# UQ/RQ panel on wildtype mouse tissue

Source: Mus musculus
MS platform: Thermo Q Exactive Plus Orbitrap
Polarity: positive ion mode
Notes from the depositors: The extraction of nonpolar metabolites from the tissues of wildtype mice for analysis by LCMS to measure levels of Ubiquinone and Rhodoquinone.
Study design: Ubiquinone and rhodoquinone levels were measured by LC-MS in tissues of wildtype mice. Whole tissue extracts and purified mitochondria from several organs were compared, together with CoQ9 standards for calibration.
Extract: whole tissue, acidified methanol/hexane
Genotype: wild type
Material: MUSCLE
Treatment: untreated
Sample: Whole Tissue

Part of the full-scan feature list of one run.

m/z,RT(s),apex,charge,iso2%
877.597,519,2.0e4,-,-
880.760,519,2.0e4,-,-
839.649,519,3.2e4,-,-
809.557,519,2.2e4,-,-
674.496,520,2.0e4,-,-
954.729,520,3.2e4,-,-
823.570,520,2.0e4,-,-
929.691,520,5.1e4,1,-
813.609,520,4.7e4,-,-
945.730,520,4.7e4,-,-
631.624,520,4.6e4,-,-
747.525,520,4.2e4,-,-
839.663,520,4.2e4,-,-
843.688,520,3.9e4,-,-
842.698,520,3.6e4,-,-
629.614,520,3.6e4,-,-
833.438,520,3.5e4,-,-
671.469,520,3.5e4,-,-
903.644,520,3.5e4,-,-
829.624,520,3.4e4,-,-
880.608,520,3.2e4,-,-
902.682,520,3.1e4,-,-
888.742,520,3.1e4,-,-
825.586,520,3.0e4,-,-
965.737,520,2.9e4,-,-
788.607,520,2.8e4,-,-
815.646,520,2.8e4,-,-
846.624,520,2.7e4,-,-
683.446,520,2.6e4,-,-
971.750,520,2.6e4,-,-
602.604,520,2.5e4,-,-
797.547,520,2.5e4,1,-
702.401,520,2.2e4,-,-
833.590,520,2.2e4,1,-
962.722,520,2.1e4,-,-
755.575,520,2.1e4,-,-
792.553,520,2.1e4,-,-
798.670,520,2.0e4,-,-
851.571,520,2.0e4,-,-
757.446,520,4.1e4,-,-
675.500,520,3.3e4,-,-
814.639,520,3.1e4,-,-
847.628,520,3.0e4,-,-
890.660,520,2.9e4,-,-
731.407,520,2.3e4,-,-
737.536,520,2.1e4,-,-
828.619,520,2.1e4,-,-
969.733,521,2.9e4,-,-
888.761,521,2.5e4,-,-
702.416,521,2.3e4,-,-
730.552,521,2.2e4,-,-
691.495,521,2.1e4,-,-
830.644,521,2.1e4,-,-
769.601,521,2.4e4,-,-
616.592,521,4.2e4,-,-
967.686,521,3.4e4,-,-
803.609,521,3.1e4,-,-
786.592,521,2.6e4,-,-
851.587,521,2.4e4,-,-
830.633,521,2.4e4,-,-
761.587,521,2.4e4,-,-
727.468,521,2.2e4,-,-
672.533,522,2.1e4,-,-
786.581,522,2.1e4,-,-
679.465,522,3.1e4,-,-
733.553,522,2.2e4,-,-
840.675,523,3.6e4,-,-
969.721,523,3.2e4,-,-
788.596,523,3.1e4,1,-
853.600,523,2.4e4,-,-
774.569,523,2.3e4,-,-
651.444,523,2.1e4,-,-
662.734,523,2.0e4,-,-
697.654,523,2.0e4,-,-
879.754,523,3.0e4,-,-
635.424,523,2.8e4,-,-
648.462,523,2.6e4,-,-
605.528,523,2.5e4,-,-
815.654,523,2.8e4,1,-
766.524,523,2.8e4,-,-
879.602,523,5.6e4,1,-
906.655,523,5.0e4,-,-
963.733,523,3.5e4,1,-
955.729,523,3.4e4,-,-
657.513,523,3.4e4,-,-
888.735,523,3.1e4,-,-
957.717,523,2.6e4,1,-
761.581,523,2.5e4,-,-
851.578,523,2.5e4,-,-
691.491,523,2.3e4,-,-
688.535,523,2.2e4,-,-
705.501,523,2.1e4,-,-
751.501,523,2.0e4,-,-
757.445,523,4.2e4,-,-
677.475,523,4.1e4,-,-
679.477,523,3.6e4,-,-
788.605,523,3.2e4,-,-
969.735,523,3.2e4,-,-
890.652,523,3.0e4,-,-
639.347,523,2.7e4,1,-
627.595,523,2.3e4,-,-
745.536,523,2.2e4,-,-
796.664,523,2.0e4,-,-
673.487,524,4.7e4,1,-
945.728,524,4.6e4,1,87
872.748,524,4.5e4,-,-
839.658,524,4.3e4,-,-
944.721,524,4.0e4,-,-
901.688,524,3.9e4,-,-
837.584,524,3.9e4,-,-
840.685,524,3.8e4,-,-
802.605,524,3.5e4,-,-
814.640,524,3.5e4,-,-
629.483,524,3.4e4,-,-
827.606,524,3.3e4,-,-
770.625,524,3.0e4,-,-
797.564,524,2.9e4,-,-
731.418,524,2.8e4,-,-
930.683,524,2.8e4,-,-
658.511,524,2.7e4,-,-
634.642,524,2.6e4,1,-
681.494,524,2.5e4,-,-
755.558,524,2.5e4,-,-
821.605,524,2.4e4,-,-
796.646,524,2.4e4,-,-
707.481,524,2.3e4,-,-
853.722,524,2.3e4,-,-
704.513,524,2.2e4,-,-
771.604,524,2.2e4,-,-
623.377,524,2.2e4,-,-
874.782,524,2.2e4,-,-
877.609,524,2.2e4,-,-
666.454,524,2.0e4,-,-
701.411,524,4.4e4,-,-
811.582,524,4.1e4,-,-
952.699,524,4.1e4,-,-
839.667,524,3.8e4,-,-
675.500,524,3.3e4,-,-
965.719,524,3.1e4,-,-
961.720,524,2.9e4,-,-
635.431,524,2.9e4,1,-
793.552,524,2.9e4,-,-
800.574,524,2.8e4,-,-
825.583,524,2.8e4,-,-
748.536,524,2.6e4,-,-
809.557,524,2.3e4,-,-
659.534,524,2.3e4,-,-
702.404,524,2.1e4,-,-
758.591,524,2.1e4,-,-
792.552,524,2.1e4,-,-
645.459,524,2.9e4,1,-
973.736,524,2.5e4,-,-
963.719,524,2.4e4,-,-
900.662,524,2.3e4,-,-
683.447,524,2.3e4,-,-
651.444,524,2.0e4,-,-
783.597,524,2.2e4,-,-
793.566,525,2.4e4,-,-
851.588,525,2.2e4,-,-
672.535,525,2.1e4,-,-
624.583,525,2.1e4,-,-
952.713,525,2.9e4,-,-
900.683,525,2.3e4,-,-
771.604,525,2.1e4,-,-
629.476,525,2.0e4,-,-
701.400,525,4.3e4,-,-
947.726,525,3.3e4,-,-
827.597,525,2.9e4,-,-
840.691,525,2.7e4,-,-
838.602,525,2.5e4,-,-
723.501,525,2.0e4,-,-
821.591,525,2.0e4,-,-
788.611,525,2.6e4,-,-
659.528,525,2.0e4,-,-
639.412,526,2.5e4,-,-
681.494,526,2.6e4,-,-
633.445,526,2.1e4,-,-
803.610,526,3.3e4,-,-
687.382,526,3.1e4,-,-
853.588,526,2.2e4,-,-
899.722,526,5.1e4,-,-
649.449,526,4.5e4,-,-
791.540,526,3.6e4,1,-
861.621,526,3.2e4,-,-
609.356,526,2.1e4,1,-
932.683,526,5.2e4,-,-
619.436,526,5.2e4,-,-
701.410,526,5.0e4,-,-
616.626,526,5.0e4,-,-
949.685,526,4.9e4,-,-
785.576,526,4.2e4,-,-
811.584,526,3.9e4,-,-
901.693,526,3.9e4,1,-
693.468,526,3.5e4,-,-
840.679,526,3.4e4,-,-
786.597,526,3.1e4,-,-
760.581,526,3.1e4,-,-
965.714,526,3.0e4,-,-
946.724,526,2.9e4,-,-
954.720,526,2.8e4,-,-
605.528,526,2.8e4,-,-
864.624,526,2.8e4,-,-
688.524,526,2.6e4,-,-
789.602,526,2.6e4,-,-
793.557,526,2.5e4,-,-
833.591,526,2.4e4,-,-
770.627,526,2.4e4,-,-
849.594,526,2.4e4,-,-
721.492,526,2.4e4,-,-
851.575,526,2.4e4,-,-
631.544,526,2.3e4,-,-
957.701,526,2.3e4,-,-
733.543,526,2.1e4,-,-
691.501,526,2.1e4,-,-
758.589,526,2.0e4,-,-
731.408,527,2.5e4,-,-
977.702,527,2.4e4,-,-
812.618,527,2.1e4,-,-
970.732,527,2.0e4,-,-
880.749,527,2.0e4,-,-
840.689,527,2.5e4,-,-
901.680,527,3.2e4,-,-
900.684,528,2.2e4,-,-
731.423,528,2.0e4,-,-
723.504,528,2.0e4,-,-
797.567,528,2.8e4,-,-
737.543,529,2.5e4,-,-
949.683,529,5.5e4,-,-
929.684,529,5.3e4,-,-
945.730,529,4.7e4,1,98
811.581,529,4.7e4,-,-
813.608,529,4.6e4,-,-
827.605,529,4.0e4,-,-
645.449,529,4.0e4,-,-
785.574,529,3.9e4,-,-
675.508,529,3.7e4,-,-
965.733,529,3.5e4,-,-
955.720,529,3.5e4,1,66
671.466,529,3.4e4,-,-
770.625,529,3.4e4,-,-
969.727,529,3.3e4,-,-
847.629,529,3.3e4,-,-
864.627,529,3.1e4,-,-
793.553,529,2.7e4,-,-
771.608,529,2.6e4,-,-
786.603,529,2.6e4,-,-
688.528,529,2.4e4,-,-
674.494,529,2.4e4,-,-
658.516,529,2.4e4,-,-
609.353,529,2.3e4,-,-
702.414,529,2.2e4,-,-
962.721,529,2.2e4,-,-
977.703,529,2.1e4,-,-
798.665,529,2.1e4,-,-
964.721,529,2.1e4,-,-
821.590,529,2.1e4,-,-
838.602,529,2.0e4,-,-
792.549,529,2.0e4,-,-
890.654,529,3.0e4,-,-
759.575,529,3.6e4,-,-
683.443,529,2.3e4,-,-
793.565,529,2.1e4,-,-
809.548,529,2.0e4,-,-
840.675,529,2.3e4,-,-
659.513,529,2.1e4,-,-
658.507,530,2.3e4,-,-
900.777,530,2.1e4,-,-
963.724,530,2.5e4,-,-
900.681,530,2.1e4,-,-
967.672,531,3.2e4,-,-
774.446,531,3.1e4,-,-
946.739,531,2.6e4,-,-
785.566,531,3.1e4,-,-
679.470,531,2.8e4,-,-
731.419,531,2.4e4,-,-
727.471,531,2.0e4,-,-
605.405,531,3.4e4,1,-
879.756,531,2.3e4,-,-
947.723,531,3.1e4,-,-
814.645,531,3.4e4,-,-
825.591,531,2.3e4,-,-
645.459,532,2.7e4,-,-
659.531,532,2.1e4,-,-
810.562,532,2.0e4,-,-
930.683,532,2.9e4,-,-
639.414,532,2.2e4,-,-
733.549,532,2.0e4,-,-
817.447,532,4.5e4,-,-
833.583,532,2.3e4,-,-
666.457,532,2.0e4,-,-
855.648,532,5.4e4,-,-
899.725,532,5.4e4,-,-
916.697,532,4.9e4,-,-
906.658,532,4.5e4,-,-
967.701,532,3.5e4,-,-
825.574,532,3.1e4,-,-
965.739,532,3.1e4,1,-
961.716,532,3.0e4,1,87
955.735,532,3.0e4,-,-
957.712,532,2.7e4,-,-
786.591,532,2.7e4,-,-
761.581,532,2.6e4,-,-
635.419,532,2.5e4,-,-
748.539,532,2.5e4,-,-
946.722,532,2.4e4,-,-
796.643,532,2.4e4,-,-
948.719,532,2.3e4,-,-
631.540,532,2.3e4,-,-
815.640,532,2.2e4,-,-
602.601,532,2.2e4,-,-
880.757,532,2.1e4,-,-
874.782,532,2.1e4,-,-
860.695,532,2.1e4,-,-
840.685,532,3.1e4,-,-
942.734,532,2.8e4,-,-
758.590,532,2.1e4,-,-
691.490,532,2.0e4,-,-
888.742,533,2.8e4,-,-
855.639,533,4.6e4,-,-
635.445,533,2.4e4,-,-
900.681,533,2.3e4,-,-
727.459,533,2.0e4,-,-
648.473,533,2.7e4,-,-
761.589,533,2.3e4,-,-
789.616,533,2.3e4,-,-
899.733,533,4.5e4,-,-
786.597,533,2.5e4,-,-
815.659,533,2.5e4,-,-
810.552,533,2.3e4,-,-
661.452,533,2.3e4,-,-
629.484,534,2.5e4,-,-
659.528,534,2.5e4,-,-
929.690,534,5.2e4,-,-
839.651,534,4.0e4,-,-
840.680,534,3.7e4,-,-
890.654,534,3.5e4,-,-
825.584,534,3.5e4,-,-
942.720,534,3.4e4,-,-
811.575,534,3.4e4,-,-
864.623,534,3.3e4,-,-
837.589,534,3.3e4,-,-
963.734,534,3.2e4,-,-
946.731,534,3.1e4,-,-
814.653,534,3.0e4,-,-
836.572,534,3.0e4,-,-
847.629,534,2.9e4,-,-
853.601,534,2.8e4,-,-
900.663,534,2.7e4,-,-
880.607,534,2.7e4,-,-
674.494,534,2.7e4,-,-
961.723,534,2.6e4,1,-
771.605,534,2.5e4,-,-
655.490,534,2.5e4,-,-
658.506,534,2.4e4,-,-
731.407,534,2.3e4,-,-
849.588,534,2.3e4,-,-
968.712,534,2.1e4,-,-
855.643,534,5.6e4,-,-
851.577,534,2.3e4,1,-
942.733,534,2.7e4,-,-
731.541,535,3.7e4,-,-
950.664,535,2.8e4,-,-
621.433,535,5.0e4,-,-
701.400,535,4.9e4,1,-
906.661,535,3.9e4,-,-
723.498,535,2.2e4,-,-
825.572,535,2.2e4,-,-
809.555,535,2.0e4,-,-
818.593,535,2.0e4,-,-
839.662,535,3.9e4,-,-
864.624,535,3.4e4,-,-
954.727,535,3.2e4,-,-
965.726,535,3.0e4,-,-
902.680,535,2.4e4,-,-
821.602,535,2.4e4,-,-
830.630,535,2.2e4,-,-
795.542,535,2.0e4,-,-
673.487,535,4.4e4,-,-
785.574,535,4.2e4,-,-
888.729,535,3.5e4,-,-
942.726,535,3.4e4,-,-
961.712,535,3.4e4,1,96
675.500,535,3.4e4,-,-
955.727,535,3.3e4,-,-
967.695,535,3.1e4,-,-
797.564,535,3.1e4,-,-
969.737,535,2.9e4,1,-
774.569,535,2.8e4,-,-
605.529,535,2.8e4,-,-
861.615,535,2.8e4,1,-
639.347,535,2.7e4,-,-
793.565,535,2.5e4,-,-
758.583,535,2.1e4,-,-
674.503,535,2.1e4,-,-
977.698,535,2.0e4,-,-
853.722,535,2.3e4,-,-
705.512,535,2.0e4,-,-
769.599,535,2.0e4,-,-
616.591,535,3.5e4,-,-
757.594,535,2.9e4,-,-
